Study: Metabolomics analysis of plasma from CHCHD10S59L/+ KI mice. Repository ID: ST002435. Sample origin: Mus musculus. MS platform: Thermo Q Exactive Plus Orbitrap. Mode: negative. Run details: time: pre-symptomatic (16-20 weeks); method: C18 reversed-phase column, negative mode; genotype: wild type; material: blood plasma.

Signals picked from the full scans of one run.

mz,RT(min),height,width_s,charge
313.239,13.75,2.8e5,3,1
84.989,13.75,2.8e5,261,-
146.922,13.75,1.1e5,4,-
299.260,13.75,3.8e5,2,1
503.300,13.75,1.8e5,3,-
100.932,13.77,4.9e5,4,-
301.218,13.77,2.7e5,2,1
146.923,13.77,1.2e5,2,-
353.232,13.78,2.4e5,3,1
437.291,13.78,1.8e5,3,1
341.270,13.78,1.7e5,3,-
114.933,13.79,7.8e5,5,-
111.019,13.79,1.3e5,38,-
277.218,13.79,1.2e5,3,-
286.247,13.79,1.9e5,3,-
115.886,13.79,1.2e5,5,-
132.981,13.79,1.6e5,60,-
335.260,13.80,4.3e5,3,1
447.144,13.80,1.9e5,20,-
325.148,13.80,1.6e5,20,-
407.282,13.80,1.6e5,5,-
437.328,13.80,1.5e5,4,-
529.282,13.80,1.4e5,3,-
403.247,13.80,1.2e5,2,-
638.278,13.81,1.4e5,7,-
323.154,13.81,1.3e5,14,-
97.930,13.82,2.1e5,48,-
652.293,13.82,1.3e5,5,1
387.115,13.82,1.2e5,6,-
770.310,13.83,3.8e5,7,-
312.255,13.83,2.6e5,3,1
696.305,13.83,1.7e5,7,-
556.319,13.83,1.6e5,7,1
636.341,13.83,1.5e5,8,-
832.281,13.83,1.1e5,5,-
506.325,13.83,1.9e5,6,1
838.298,13.83,1.7e5,7,-
764.293,13.83,1.6e5,8,-
767.244,13.83,1.3e5,2,1
115.952,13.83,1.2e5,5,-
393.269,13.83,1.1e5,6,-
283.101,13.83,1.3e5,10,-
173.926,13.84,4.0e5,21,-
771.314,13.84,1.2e5,6,-
146.960,13.85,6.0e5,5,-
635.338,13.85,5.7e5,9,-
421.297,13.86,2.9e5,3,1
61.987,13.87,2.4e5,48,-
171.102,13.87,1.8e5,3,-
112.996,13.87,1.6e5,2,-
323.107,13.87,1.5e5,9,-
115.887,13.87,1.2e5,7,-
497.397,13.88,3.1e5,2,1
583.343,13.88,2.1e5,3,1
650.405,13.88,2.0e5,5,-
391.289,13.88,5.4e5,58,1
326.271,13.89,2.1e5,3,1
405.302,13.90,1.2e5,3,-
157.086,13.90,1.1e5,2,-
279.128,13.90,1.7e5,10,-
110.975,13.90,1.4e5,20,-
365.231,13.91,1.2e5,3,-
383.176,13.91,1.7e5,3,-
587.138,13.91,1.4e5,3,-
59.984,13.91,1.2e5,23,-
353.143,13.92,3.0e5,3,1
450.331,13.92,1.5e5,6,-
519.151,13.92,1.1e5,4,-
297.244,13.92,4.4e5,3,1
451.163,13.92,1.9e5,2,-
389.193,13.92,1.4e5,3,-
449.328,13.95,5.5e5,5,-
517.315,13.95,1.3e5,5,-
130.928,13.95,1.2e5,21,-
682.431,13.95,2.3e5,5,1
429.286,13.95,1.3e5,3,-
575.138,13.96,1.2e5,3,-
114.933,13.96,7.5e5,1,-
241.217,13.96,2.6e5,3,-
370.146,13.96,1.3e5,3,-
377.193,13.97,1.3e5,3,-
507.151,13.97,1.1e5,3,-
253.218,13.97,2.5e5,3,1
437.328,13.97,2.0e5,3,1
353.143,13.97,1.5e5,1,-
439.163,13.97,1.3e5,4,-
341.143,13.98,3.0e5,2,1
146.922,13.98,1.5e5,5,-
301.218,13.98,1.1e5,4,-
307.159,13.99,1.3e5,14,-
407.248,14.00,1.2e5,5,-
327.164,14.00,2.3e5,15,1
84.989,14.01,3.3e5,66,-
554.347,14.01,3.0e5,9,1
395.281,14.01,1.2e5,2,-
146.923,14.01,1.1e5,1,-
417.263,14.02,4.5e5,3,1
732.409,14.02,1.3e5,5,1
115.887,14.02,1.3e5,8,-
664.421,14.02,6.6e5,5,1
